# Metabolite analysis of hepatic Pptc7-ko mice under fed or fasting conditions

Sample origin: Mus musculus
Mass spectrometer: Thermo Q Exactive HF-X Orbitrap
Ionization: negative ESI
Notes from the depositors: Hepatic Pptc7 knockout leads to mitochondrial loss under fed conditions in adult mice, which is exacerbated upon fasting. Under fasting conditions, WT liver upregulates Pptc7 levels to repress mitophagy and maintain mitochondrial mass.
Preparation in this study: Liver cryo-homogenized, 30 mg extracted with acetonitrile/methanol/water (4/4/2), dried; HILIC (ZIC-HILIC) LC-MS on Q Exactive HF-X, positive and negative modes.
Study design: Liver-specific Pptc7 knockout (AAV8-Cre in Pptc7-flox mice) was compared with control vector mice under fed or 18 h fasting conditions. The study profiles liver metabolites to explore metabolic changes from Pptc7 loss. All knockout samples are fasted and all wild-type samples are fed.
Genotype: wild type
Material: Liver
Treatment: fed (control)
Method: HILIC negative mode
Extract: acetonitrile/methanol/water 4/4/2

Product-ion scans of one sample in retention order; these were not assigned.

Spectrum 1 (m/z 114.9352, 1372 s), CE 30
mass,relative abundance
71.0490,1
97.9302,2
98.0127,1
109.9965,1
114.9354,100

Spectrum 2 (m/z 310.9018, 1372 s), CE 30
mass,relative abundance
274.8808,100
292.8914,55

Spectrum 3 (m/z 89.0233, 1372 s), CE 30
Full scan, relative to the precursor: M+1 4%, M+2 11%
mass,relative abundance
58.9441,1
62.0026,1
71.0128,3
87.0079,2
89.0234,100

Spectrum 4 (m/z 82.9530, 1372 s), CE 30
mass,relative abundance
66.9581,4
82.9531,100

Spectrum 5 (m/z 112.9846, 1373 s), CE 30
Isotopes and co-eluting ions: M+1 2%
mass,relative abundance
68.9947,100
81.8666,2
112.9845,9

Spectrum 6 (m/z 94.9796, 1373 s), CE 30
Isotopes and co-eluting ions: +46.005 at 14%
mass,relative abundance
76.9689,100
94.9796,41

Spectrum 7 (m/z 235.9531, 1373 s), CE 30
mass,relative abundance
59.0128,12
61.9873,100
217.9090,18

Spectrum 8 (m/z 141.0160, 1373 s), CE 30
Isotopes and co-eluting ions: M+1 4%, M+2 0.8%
mass,relative abundance
59.0127,100
63.0596,14
110.8503,18
132.8698,16
141.0196,38

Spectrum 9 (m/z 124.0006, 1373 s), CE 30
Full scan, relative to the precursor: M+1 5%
mass,relative abundance
79.9562,100
121.1082,40

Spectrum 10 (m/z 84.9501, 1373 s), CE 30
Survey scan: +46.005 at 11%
mass,relative abundance
68.9552,3
84.9501,100

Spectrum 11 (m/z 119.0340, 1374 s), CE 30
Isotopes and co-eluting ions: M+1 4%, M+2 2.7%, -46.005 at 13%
mass,relative abundance
51.1494,28
54.3515,25
69.2927,27
79.9563,100
95.6903,34
99.8988,31
101.5003,28
103.2407,28
106.1547,30

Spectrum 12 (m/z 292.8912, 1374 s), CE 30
mass,relative abundance
232.9243,13
274.8807,100
292.8913,24

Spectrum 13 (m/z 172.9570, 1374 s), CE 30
mass,relative abundance
154.9465,100
172.9571,14

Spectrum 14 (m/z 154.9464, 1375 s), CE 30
mass,relative abundance
59.0128,100
136.9358,3
154.9465,33

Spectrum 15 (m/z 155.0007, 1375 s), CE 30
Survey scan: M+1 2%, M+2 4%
mass,relative abundance
59.0127,100
136.9358,3

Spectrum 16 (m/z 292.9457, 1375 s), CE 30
mass,relative abundance
232.9244,15
274.8808,100

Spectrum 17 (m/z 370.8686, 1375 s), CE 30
mass,relative abundance
274.8805,2
292.8913,2
334.8452,1
352.8578,29
370.8683,100

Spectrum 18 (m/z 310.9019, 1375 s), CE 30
mass,relative abundance
274.8809,100
292.8914,56

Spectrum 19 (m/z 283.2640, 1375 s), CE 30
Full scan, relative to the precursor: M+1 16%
mass,relative abundance
283.1101,1
283.2640,100

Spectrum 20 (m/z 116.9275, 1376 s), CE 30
mass,relative abundance
99.9247,10
116.9275,100

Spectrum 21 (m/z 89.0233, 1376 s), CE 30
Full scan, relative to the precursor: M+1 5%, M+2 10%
mass,relative abundance
54.8993,1
71.0128,2
87.0078,2
89.0234,100

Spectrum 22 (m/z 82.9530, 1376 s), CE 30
mass,relative abundance
66.9581,4
82.9531,100

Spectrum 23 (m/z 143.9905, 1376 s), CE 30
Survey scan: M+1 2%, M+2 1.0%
mass,relative abundance
61.9873,100
62.9924,22
121.1128,27
130.0673,22
133.1498,23
136.0039,27

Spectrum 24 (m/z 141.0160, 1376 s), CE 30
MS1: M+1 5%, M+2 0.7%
mass,relative abundance
59.0127,100
60.5337,18
84.9558,16

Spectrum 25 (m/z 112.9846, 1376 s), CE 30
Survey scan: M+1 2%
mass,relative abundance
68.9946,100
112.9845,8

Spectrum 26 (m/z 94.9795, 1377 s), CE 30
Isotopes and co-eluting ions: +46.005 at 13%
mass,relative abundance
76.9690,100
94.9796,43

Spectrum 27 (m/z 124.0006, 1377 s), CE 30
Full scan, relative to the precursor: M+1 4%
mass,relative abundance
50.0358,40
53.0236,42
73.0646,38
79.9562,100
90.9573,39

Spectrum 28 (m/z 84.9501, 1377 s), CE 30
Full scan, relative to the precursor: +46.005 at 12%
mass,relative abundance
68.9552,4
84.9501,100

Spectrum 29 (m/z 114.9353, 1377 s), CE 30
mass,relative abundance
71.0491,1
97.9302,1
114.9354,100

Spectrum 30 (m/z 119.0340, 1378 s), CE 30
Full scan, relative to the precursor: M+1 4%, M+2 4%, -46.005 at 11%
mass,relative abundance
56.5326,37
62.7391,39
72.8617,38
74.7771,40
76.5227,36
79.3398,39
79.9562,100
80.8198,38
81.7394,38
83.5574,35
84.6226,36
95.0804,42
110.5787,40

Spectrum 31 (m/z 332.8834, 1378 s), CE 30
mass,relative abundance
296.8618,3
314.8732,100
332.8838,9

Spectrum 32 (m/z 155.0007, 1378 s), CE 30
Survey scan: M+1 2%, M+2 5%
mass,relative abundance
59.0127,100
136.9357,3

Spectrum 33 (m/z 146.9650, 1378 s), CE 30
mass,relative abundance
61.9872,100
92.8556,7
104.2934,7
104.4452,6
113.3249,7
123.8949,7
138.9112,7

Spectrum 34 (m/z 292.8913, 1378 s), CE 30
mass,relative abundance
232.9243,15
274.8807,100
292.8913,24

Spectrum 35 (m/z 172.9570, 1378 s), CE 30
mass,relative abundance
154.9465,100
172.9572,14

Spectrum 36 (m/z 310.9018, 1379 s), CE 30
mass,relative abundance
274.8810,100
292.8916,59

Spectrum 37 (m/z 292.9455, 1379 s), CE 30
mass,relative abundance
232.9244,16
274.8809,100

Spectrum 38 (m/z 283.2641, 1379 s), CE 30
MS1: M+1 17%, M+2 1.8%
mass,relative abundance
283.1103,1
283.2642,100

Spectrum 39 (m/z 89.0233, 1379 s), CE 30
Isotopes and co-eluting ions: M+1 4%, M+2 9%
mass,relative abundance
57.0068,1
64.9851,1
71.0128,3
81.9014,1
87.0078,2
89.0234,100

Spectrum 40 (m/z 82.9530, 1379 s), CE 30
mass,relative abundance
66.9581,4
82.9531,100

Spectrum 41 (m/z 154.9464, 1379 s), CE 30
mass,relative abundance
59.0127,100
136.9358,3
154.9464,37

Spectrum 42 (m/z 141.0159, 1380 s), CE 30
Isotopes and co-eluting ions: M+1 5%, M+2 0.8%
mass,relative abundance
59.0127,100
66.0741,15
109.9613,17
112.1382,19
141.0194,28

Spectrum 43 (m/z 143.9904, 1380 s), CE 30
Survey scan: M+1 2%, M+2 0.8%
mass,relative abundance
55.8816,20
61.9872,100
74.4766,20
78.8747,22
95.4358,21
114.6625,21
114.8215,20
137.4402,22

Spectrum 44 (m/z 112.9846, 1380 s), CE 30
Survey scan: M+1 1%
mass,relative abundance
68.9946,100
69.0310,2
112.9845,8

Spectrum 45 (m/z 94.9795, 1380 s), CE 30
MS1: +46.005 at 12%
mass,relative abundance
76.9689,100
94.9796,39

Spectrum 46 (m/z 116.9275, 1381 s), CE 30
mass,relative abundance
99.9248,11
116.9277,100

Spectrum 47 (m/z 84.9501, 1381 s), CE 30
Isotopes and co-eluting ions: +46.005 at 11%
mass,relative abundance
68.9552,3
84.9501,100

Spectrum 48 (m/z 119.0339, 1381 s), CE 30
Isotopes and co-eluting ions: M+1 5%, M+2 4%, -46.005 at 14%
mass,relative abundance
57.9318,87
58.7461,97
61.8448,72
63.9507,85
67.2011,86
68.1485,91
85.6170,100
106.3871,90
108.6859,93

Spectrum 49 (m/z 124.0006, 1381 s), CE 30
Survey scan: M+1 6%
mass,relative abundance
52.8006,82
68.7265,95
118.6517,100

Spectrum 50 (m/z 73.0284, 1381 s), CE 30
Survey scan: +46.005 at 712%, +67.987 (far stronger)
mass,relative abundance
50.4645,86
52.3751,100
55.5853,76

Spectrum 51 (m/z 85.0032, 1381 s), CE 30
mass,relative abundance
54.7710,79
56.5637,89
56.8909,78
58.8417,86
61.6599,93
62.5950,86
63.0663,73
63.2323,86
64.9283,77
77.3585,100

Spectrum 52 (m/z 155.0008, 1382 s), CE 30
mass,relative abundance
73.8815,85
113.1253,90
122.8564,100
134.0615,92
151.1939,90

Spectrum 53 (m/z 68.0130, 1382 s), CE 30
mass,relative abundance
54.2941,100
54.9799,90

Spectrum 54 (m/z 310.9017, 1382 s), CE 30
mass,relative abundance
62.7715,60
69.6779,66
96.7104,62
147.8660,62
148.6405,61
229.6852,100
256.6552,67
266.9640,67
286.3849,64
